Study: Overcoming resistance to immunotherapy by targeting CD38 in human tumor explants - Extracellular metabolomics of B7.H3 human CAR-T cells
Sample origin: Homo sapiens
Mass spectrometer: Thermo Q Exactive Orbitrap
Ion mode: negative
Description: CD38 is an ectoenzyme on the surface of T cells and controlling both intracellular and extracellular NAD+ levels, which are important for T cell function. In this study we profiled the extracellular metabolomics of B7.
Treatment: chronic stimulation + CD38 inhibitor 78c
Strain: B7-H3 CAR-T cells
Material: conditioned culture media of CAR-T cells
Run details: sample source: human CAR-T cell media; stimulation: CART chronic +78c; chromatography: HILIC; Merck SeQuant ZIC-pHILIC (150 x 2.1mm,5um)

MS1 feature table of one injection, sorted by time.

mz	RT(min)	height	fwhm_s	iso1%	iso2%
391.032	12.27	4.3e5	7	-	-
296.973	12.27	3.9e5	9	-	-
293.997	12.29	1.9e6	13	-	-
230.999	12.29	1.3e6	12	12	14
272.077	12.29	5.4e5	13	15	-
126.989	12.29	4.8e5	13	-	-
212.989	12.31	1.3e6	13	13	14
381.048	12.31	4.6e5	16	-	-
117.036	12.31	2.8e5	146	-	-
371.974	12.35	5.9e5	8	-	-
218.944	12.35	3.9e5	8	-	-
372.971	12.36	2.3e6	9	19	7
113.024	12.36	2.2e6	7	-	-
130.087	12.36	1.4e6	22	-	-
402.011	12.36	5.4e5	14	-	-
294.179	12.36	4.4e5	193	19	-
191.031	12.36	4.2e5	15	-	-
205.035	12.38	4.8e5	8	-	-
177.004	12.38	3.2e5	18	-	-
175.024	12.40	6.2e5	11	-	-
137.024	12.42	4.7e5	18	-	-
207.014	12.42	3.3e5	15	-	-
387.057	12.42	3.0e5	14	17	-
125.024	12.48	9.6e5	60	-	-
96.977	12.48	7.2e5	70	-	-
335.062	12.48	3.4e5	48	-	-
321.046	12.50	1.7e6	13	13	4
132.086	12.50	1.5e6	18	-	-
259.046	12.50	5.2e5	14	16	-
163.025	12.50	4.8e5	19	-	-
277.056	12.50	4.2e5	14	-	-
365.036	12.50	3.8e5	13	12	-
285.154	12.52	5.1e5	14	11	-
261.025	12.56	7.4e5	13	11	-
305.047	12.56	5.3e5	14	-	-
237.124	12.60	1.3e6	176	-	-
317.062	12.60	9.8e5	12	13	-
372.971	12.70	3.6e5	25	-	-
76.970	12.72	1.3e6	84	-	-
130.051	12.72	7.8e5	20	-	-
333.046	12.72	6.3e5	24	-	-
311.001	12.72	2.8e5	12	-	-
208.934	12.74	1.7e6	32	-	-
130.087	12.74	1.2e6	47	-	-
319.031	12.80	1.4e6	12	13	-
129.019	12.80	1.2e6	24	-	-
210.931	12.80	6.5e5	32	-	-
113.024	12.81	1.7e6	18	-	-
286.912	12.81	5.3e5	31	-	-
336.898	12.85	3.8e5	57	27	-
174.947	12.85	3.3e5	55	-	-
159.114	12.89	7.5e5	18	8	-
359.026	12.91	3.1e5	14	-	-
147.030	12.93	1.5e6	15	5	-
100.985	13.01	8.2e5	92	-	-
129.019	13.05	1.6e6	5	-	-
261.025	13.05	9.1e5	21	10	-
113.024	13.15	1.5e6	19	-	-
381.031	13.19	6.1e5	13	16	-
145.098	13.21	9.3e5	5	-	-
131.082	13.25	2.5e6	8	-	-
276.931	13.27	3.8e5	84	-	-
240.054	13.31	3.6e5	8	-	-
165.019	13.33	5.2e5	111	12	-
485.199	13.33	3.5e5	16	25	-
323.146	13.35	5.1e5	15	15	-
231.014	13.35	3.8e5	14	12	-
232.924	13.39	1.3e6	47	-	-
131.082	13.40	2.2e6	14	-	-
96.977	13.42	7.0e5	15	-	-
203.088	13.44	4.0e5	22	-	-
313.185	13.48	1.7e6	21	13	-
113.024	13.50	1.4e6	8	-	-
130.087	13.50	1.2e6	12	-	-
145.092	13.50	5.6e5	9	-	-
145.103	13.50	4.0e5	15	-	-
265.057	13.50	3.9e5	20	-	-
320.063	13.50	3.6e5	27	20	-
161.009	13.50	3.5e5	35	-	-
105.019	13.50	3.3e5	7	-	-
185.090	13.52	7.9e5	20	-	-
146.095	13.54	6.0e5	17	-	-
153.112	13.56	3.1e6	16	-	-
347.025	13.56	2.0e6	16	16	7
142.998	13.56	1.1e6	14	7	-
124.988	13.56	5.2e5	12	-	-
117.019	13.62	4.5e5	37	-	-
140.983	13.62	3.0e5	15	-	-
96.969	13.64	1.8e6	12	-	-
113.024	13.64	1.4e6	8	-	-
130.087	13.64	1.2e6	14	-	-
130.051	13.64	8.2e5	180	-	-
125.024	13.64	7.6e5	150	-	-
105.019	13.64	3.4e5	17	-	-
217.035	13.70	4.2e5	10	9	-
233.030	13.70	3.1e5	13	-	-
194.906	13.73	6.5e5	41	-	-
145.014	13.73	3.7e5	45	-	-
127.003	13.75	1.8e6	13	5	-
115.003	13.75	6.0e5	14	-	-
